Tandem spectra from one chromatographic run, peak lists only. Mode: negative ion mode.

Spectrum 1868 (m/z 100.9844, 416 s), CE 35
DOMINANT (50-100%) | 74.9927 / 60.9919 / 58.0286 / 56.9946
MAJOR (20-50%) | 96.0226 / 57.0335 / 50.0573
MINOR (5-20%) | 51.8968

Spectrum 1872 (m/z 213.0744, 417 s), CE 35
DOMINANT (50-100%) | 213.0781
MAJOR (20-50%) | 64.9691
MINOR (5-20%) | 149.1156 / 147.1000 / 63.9613
TRACE (0-5%) | 157.0154 / 156.0117 / 148.1125 / 146.0968 / 142.0043 / 141.0006 / 137.0464 / 136.0429 / 93.0528 / 92.0494 / 66.9649 / 65.9684

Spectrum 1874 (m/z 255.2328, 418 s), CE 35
DOMINANT (50-100%) | 255.2330
TRACE (0-5%) | 218.2326

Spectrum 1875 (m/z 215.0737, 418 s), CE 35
DOMINANT (50-100%) | 215.0738
MAJOR (20-50%) | 66.9649
MINOR (5-20%) | 149.1156 / 147.1000 / 144.0082 / 65.9570
TRACE (0-5%) | 183.8011 / 175.0106 / 172.0033 / 171.0194 / 159.0110 / 158.0074 / 148.9610 / 144.0000 / 142.9965 / 139.0422 / 138.0387 / 114.9353 / 93.0527 / 92.0493 / 64.9690

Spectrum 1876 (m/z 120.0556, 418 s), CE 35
DOMINANT (50-100%) | 120.0557
MINOR (5-20%) | 103.9191 / 61.9872
TRACE (0-5%) | 93.9077 / 62.9605 / 62.9131

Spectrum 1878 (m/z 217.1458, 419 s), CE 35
DOMINANT (50-100%) | 177.0079 / 173.0929 / 149.1146 / 145.0115 / 144.0075 / 137.9833 / 81.0445 / 61.9871
MAJOR (20-50%) | 83.9083

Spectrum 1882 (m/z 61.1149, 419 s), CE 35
DOMINANT (50-100%) | 60.9919

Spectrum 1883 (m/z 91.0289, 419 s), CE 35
DOMINANT (50-100%) | 91.0291 / 74.9896
MAJOR (20-50%) | 50.0025
MINOR (5-20%) | 75.9610 / 59.9661 / 59.0127
TRACE (0-5%) | 85.8960 / 75.0667 / 74.9497 / 74.9178 / 65.0133 / 64.0181

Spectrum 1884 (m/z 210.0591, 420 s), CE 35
DOMINANT (50-100%) | 210.0591 / 156.0117 / 141.0007
MINOR (5-20%) | 92.0494 / 64.9691 / 63.9613 / 61.9871
TRACE (0-5%) | 103.9188 / 91.0417

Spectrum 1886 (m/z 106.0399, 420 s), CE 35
DOMINANT (50-100%) | 106.0399
MINOR (5-20%) | 65.0133 / 64.0181 / 59.9953
TRACE (0-5%) | 103.9191

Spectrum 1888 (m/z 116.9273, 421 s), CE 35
DOMINANT (50-100%) | 116.9274
MINOR (5-20%) | 99.9246
TRACE (0-5%) | 90.0086 / 73.0282 / 71.0490 / 60.9919

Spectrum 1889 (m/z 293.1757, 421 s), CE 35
DOMINANT (50-100%) | 236.1053 / 221.1544
MAJOR (20-50%) | 293.1779 / 220.1465
MINOR (5-20%) | 219.9308 / 192.1146 / 146.9650 / 71.0126 / 61.9871
TRACE (0-5%) | 271.8412 / 218.0952 / 194.9000 / 177.0915 / 135.0304

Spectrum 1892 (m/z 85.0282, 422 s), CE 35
DOMINANT (50-100%) | 85.0283
MAJOR (20-50%) | 84.9501
MINOR (5-20%) | 85.0030 / 84.9895

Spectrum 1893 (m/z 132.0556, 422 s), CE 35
DOMINANT (50-100%) | 132.0556 / 91.0289 / 67.0290
MAJOR (20-50%) | 105.0446
MINOR (5-20%) | 93.0000 / 81.0445 / 77.0133 / 67.0081 / 65.0132 / 50.9316

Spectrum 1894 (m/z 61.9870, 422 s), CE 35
DOMINANT (50-100%) | 61.9872
MINOR (5-20%) | 61.9952

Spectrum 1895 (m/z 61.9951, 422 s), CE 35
DOMINANT (50-100%) | 61.9872
MINOR (5-20%) | 61.9951

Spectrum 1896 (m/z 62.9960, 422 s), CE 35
DOMINANT (50-100%) | 62.9962

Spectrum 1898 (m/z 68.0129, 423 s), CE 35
DOMINANT (50-100%) | 68.0130
MAJOR (20-50%) | 50.0024
TRACE (0-5%) | 66.2725 / 65.9973 / 64.2277 / 61.1745 / 59.1900 / 56.1376 / 52.7832

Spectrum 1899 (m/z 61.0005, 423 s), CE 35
DOMINANT (50-100%) | 60.9919

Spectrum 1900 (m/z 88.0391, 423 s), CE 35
DOMINANT (50-100%) | 88.0393
MINOR (5-20%) | 74.0062 / 69.0089 / 68.0624

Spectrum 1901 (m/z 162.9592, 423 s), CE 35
DOMINANT (50-100%) | 56.9946
MAJOR (20-50%) | 140.9771 / 122.9665 / 121.0510
MINOR (5-20%) | 162.9594 / 136.0507 / 101.0234 / 82.0399 / 61.9872 / 59.0127
TRACE (0-5%) | 147.0446 / 135.0443 / 119.0494 / 118.9918 / 100.9849 / 95.0603 / 89.0416 / 83.0239 / 80.9155 / 78.9178 / 65.0134 / 60.9919

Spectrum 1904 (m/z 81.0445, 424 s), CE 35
DOMINANT (50-100%) | 81.0446
MINOR (5-20%) | 65.0133 / 64.0180
TRACE (0-5%) | 74.0287 / 66.0803

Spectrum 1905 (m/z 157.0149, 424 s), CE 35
DOMINANT (50-100%) | 157.0148 / 90.9702
MAJOR (20-50%) | 134.0224 / 93.0527
MINOR (5-20%) | 130.0401 / 92.0494 / 74.9926
TRACE (0-5%) | 91.0291 / 79.9799 / 78.9721 / 65.0133

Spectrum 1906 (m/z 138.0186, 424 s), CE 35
DOMINANT (50-100%) | 138.0188
MAJOR (20-50%) | 108.0206
MINOR (5-20%) | 125.1428 / 115.9197 / 103.9191 / 96.0556
TRACE (0-5%) | 86.9655

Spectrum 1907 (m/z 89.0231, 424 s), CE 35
DOMINANT (50-100%) | 89.0232
TRACE (0-5%) | 87.0076 / 81.8813 / 74.9566 / 71.0127

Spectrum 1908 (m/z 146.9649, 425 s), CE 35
DOMINANT (50-100%) | 61.9872

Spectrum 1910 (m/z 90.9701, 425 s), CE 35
DOMINANT (50-100%) | 90.9702
MAJOR (20-50%) | 74.9896
MINOR (5-20%) | 50.0025
TRACE (0-5%) | 75.9609 / 64.0181 / 59.9661 / 59.0127

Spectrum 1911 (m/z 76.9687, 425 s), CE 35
DOMINANT (50-100%) | 76.9689
TRACE (0-5%) | 59.9841 / 59.9661

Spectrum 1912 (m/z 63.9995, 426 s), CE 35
DOMINANT (50-100%) | 63.9914
MINOR (5-20%) | 63.9995
TRACE (0-5%) | 63.9613 / 62.9963

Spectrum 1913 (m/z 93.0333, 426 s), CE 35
DOMINANT (50-100%) | 93.0334
TRACE (0-5%) | 75.9608 / 74.9895 / 73.0103 / 66.0336 / 65.9974 / 65.0385 / 65.0133

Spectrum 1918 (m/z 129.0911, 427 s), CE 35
DOMINANT (50-100%) | 129.0910
MAJOR (20-50%) | 111.1240 / 96.4377 / 94.3429 / 78.1168 / 74.7576 / 74.7551 / 74.7490 / 74.6831 / 71.6126 / 71.6082 / 69.1840 / 65.7912 / 57.2687

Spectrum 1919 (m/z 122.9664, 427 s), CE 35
DOMINANT (50-100%) | 81.0446 / 56.9946
MINOR (5-20%) | 121.1643 / 95.0128 / 82.0287 / 65.0134 / 64.0182 / 60.9920 / 59.9841 / 58.0287 / 50.0664

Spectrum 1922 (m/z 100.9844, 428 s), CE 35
DOMINANT (50-100%) | 74.9926 / 58.0286 / 56.9946
MAJOR (20-50%) | 73.0281 / 62.8981 / 61.9871 / 60.9919 / 57.0335

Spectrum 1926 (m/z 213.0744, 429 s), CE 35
DOMINANT (50-100%) | 213.0783
MAJOR (20-50%) | 64.9691
MINOR (5-20%) | 149.1157 / 147.1000 / 63.9613
TRACE (0-5%) | 157.0154 / 156.0118 / 148.1125 / 146.0969 / 142.0043 / 141.0007 / 137.0465 / 136.0430 / 93.0528 / 92.0495 / 66.9649 / 65.9685

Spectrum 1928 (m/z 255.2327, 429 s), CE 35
DOMINANT (50-100%) | 255.2330
TRACE (0-5%) | 218.9769

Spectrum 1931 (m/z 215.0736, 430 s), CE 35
DOMINANT (50-100%) | 215.0738
MAJOR (20-50%) | 66.9649
MINOR (5-20%) | 149.1156 / 147.0999 / 144.0081 / 65.9570
TRACE (0-5%) | 175.0106 / 172.0032 / 171.0189 / 159.0108 / 158.0076 / 148.9609 / 144.0001 / 142.9965 / 139.0420 / 138.0386 / 102.9810 / 98.9060 / 93.9758 / 93.0527 / 93.0336 / 92.0494

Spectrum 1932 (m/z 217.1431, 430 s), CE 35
DOMINANT (50-100%) | 192.1317 / 177.1159 / 145.0116 / 138.8967 / 75.9947
MAJOR (20-50%) | 59.0260

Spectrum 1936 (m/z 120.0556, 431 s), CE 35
DOMINANT (50-100%) | 120.0556
MINOR (5-20%) | 103.9189 / 79.0290 / 61.9872
TRACE (0-5%) | 94.9918 / 65.0133 / 51.0730

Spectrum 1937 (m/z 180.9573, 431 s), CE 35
DOMINANT (50-100%) | 74.9926
MAJOR (20-50%) | 140.9646
MINOR (5-20%) | 158.9755 / 95.9750 / 80.9156 / 61.9871
TRACE (0-5%) | 180.9575 / 78.9579

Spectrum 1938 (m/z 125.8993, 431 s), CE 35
DOMINANT (50-100%) | 125.8988
TRACE (0-5%) | 121.1438 / 65.9042

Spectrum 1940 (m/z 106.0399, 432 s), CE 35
DOMINANT (50-100%) | 106.0399
MAJOR (20-50%) | 59.9953
MINOR (5-20%) | 65.0133 / 64.0181
TRACE (0-5%) | 103.9192 / 79.0289 / 76.9040 / 66.0405 / 60.9792

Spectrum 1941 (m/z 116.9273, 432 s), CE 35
DOMINANT (50-100%) | 116.9274
MAJOR (20-50%) | 99.9246
TRACE (0-5%) | 93.8872 / 90.9704 / 90.0086 / 73.0283 / 71.0491 / 57.0334

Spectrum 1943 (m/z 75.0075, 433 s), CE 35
DOMINANT (50-100%) | 75.0076
MAJOR (20-50%) | 59.9662
MINOR (5-20%) | 61.7218
TRACE (0-5%) | 65.9091

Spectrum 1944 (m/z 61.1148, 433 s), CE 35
DOMINANT (50-100%) | 60.9919

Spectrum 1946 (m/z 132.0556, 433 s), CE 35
DOMINANT (50-100%) | 132.0557 / 91.0290 / 67.0290
MAJOR (20-50%) | 105.0446 / 81.0446
MINOR (5-20%) | 93.0001 / 86.0591 / 77.0134 / 69.0410 / 65.0133 / 62.9619 / 61.9195 / 55.9224 / 50.0698

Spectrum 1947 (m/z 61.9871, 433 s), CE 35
DOMINANT (50-100%) | 61.9872
MINOR (5-20%) | 61.9951

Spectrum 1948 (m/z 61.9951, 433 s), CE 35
DOMINANT (50-100%) | 61.9872
MINOR (5-20%) | 61.9951

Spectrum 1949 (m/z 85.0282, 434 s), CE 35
DOMINANT (50-100%) | 85.0283
MINOR (5-20%) | 74.7222 / 71.4776 / 69.1152 / 67.5530 / 67.2215 / 65.8332 / 65.8212 / 63.2367 / 63.2253 / 60.0585

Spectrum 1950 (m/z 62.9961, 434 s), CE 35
DOMINANT (50-100%) | 62.9962
TRACE (0-5%) | 60.9919

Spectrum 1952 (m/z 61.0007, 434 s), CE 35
DOMINANT (50-100%) | 60.9919

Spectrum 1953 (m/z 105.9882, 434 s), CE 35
DOMINANT (50-100%) | 65.0133 / 64.0181 / 59.9953
MINOR (5-20%) | 105.9884 / 103.9191

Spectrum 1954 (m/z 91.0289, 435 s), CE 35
DOMINANT (50-100%) | 91.0290
MAJOR (20-50%) | 74.9896 / 50.0024
MINOR (5-20%) | 75.9609 / 59.9661
TRACE (0-5%) | 77.9976 / 69.0101 / 66.9618 / 65.0131 / 64.0180 / 59.0126 / 52.0296

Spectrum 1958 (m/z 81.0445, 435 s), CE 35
DOMINANT (50-100%) | 81.0446
MINOR (5-20%) | 65.0133 / 64.0181
TRACE (0-5%) | 74.9562 / 69.0573

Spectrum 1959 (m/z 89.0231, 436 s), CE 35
DOMINANT (50-100%) | 89.0233
TRACE (0-5%) | 87.0078 / 82.0997 / 71.9628 / 71.0127 / 68.9099

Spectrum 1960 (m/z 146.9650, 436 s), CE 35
DOMINANT (50-100%) | 61.9872

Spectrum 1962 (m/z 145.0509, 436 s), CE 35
DOMINANT (50-100%) | 118.0400
MAJOR (20-50%) | 145.0511
MINOR (5-20%) | 100.9248 / 99.0806 / 77.0133 / 64.0181

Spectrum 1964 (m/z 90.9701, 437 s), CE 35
DOMINANT (50-100%) | 90.9702
MAJOR (20-50%) | 74.9896 / 50.0024
TRACE (0-5%) | 86.0300 / 85.0714 / 76.9689 / 75.9610 / 69.0563 / 64.0181 / 61.9952 / 59.9661 / 59.0126

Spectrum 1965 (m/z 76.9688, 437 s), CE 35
DOMINANT (50-100%) | 76.9689
MINOR (5-20%) | 59.9841
TRACE (0-5%) | 59.9661

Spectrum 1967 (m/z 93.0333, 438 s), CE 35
DOMINANT (50-100%) | 93.0334
TRACE (0-5%) | 90.9704 / 74.9896 / 73.0104 / 66.0337 / 66.0166 / 65.9973 / 65.0385 / 65.0133 / 54.9673 / 53.0675 / 50.9792

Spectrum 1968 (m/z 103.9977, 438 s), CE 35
DOMINANT (50-100%) | 60.0078
MAJOR (20-50%) | 87.9240 / 74.8769 / 74.0390 / 61.9549 / 56.8973

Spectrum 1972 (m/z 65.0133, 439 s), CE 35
DOMINANT (50-100%) | 65.0133
TRACE (0-5%) | 50.0280

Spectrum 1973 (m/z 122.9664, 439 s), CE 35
DOMINANT (50-100%) | 81.0446
MAJOR (20-50%) | 82.0286 / 79.9561 / 56.9946
MINOR (5-20%) | 96.0442 / 90.0538 / 64.0181 / 60.9920 / 58.0286

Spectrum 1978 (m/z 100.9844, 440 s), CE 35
DOMINANT (50-100%) | 74.9927 / 61.9872 / 60.9919 / 58.0287 / 56.9946
MAJOR (20-50%) | 78.1095

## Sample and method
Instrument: Q Exactive
Method: HILIC negative mode DDA
Run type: pooled QC
Run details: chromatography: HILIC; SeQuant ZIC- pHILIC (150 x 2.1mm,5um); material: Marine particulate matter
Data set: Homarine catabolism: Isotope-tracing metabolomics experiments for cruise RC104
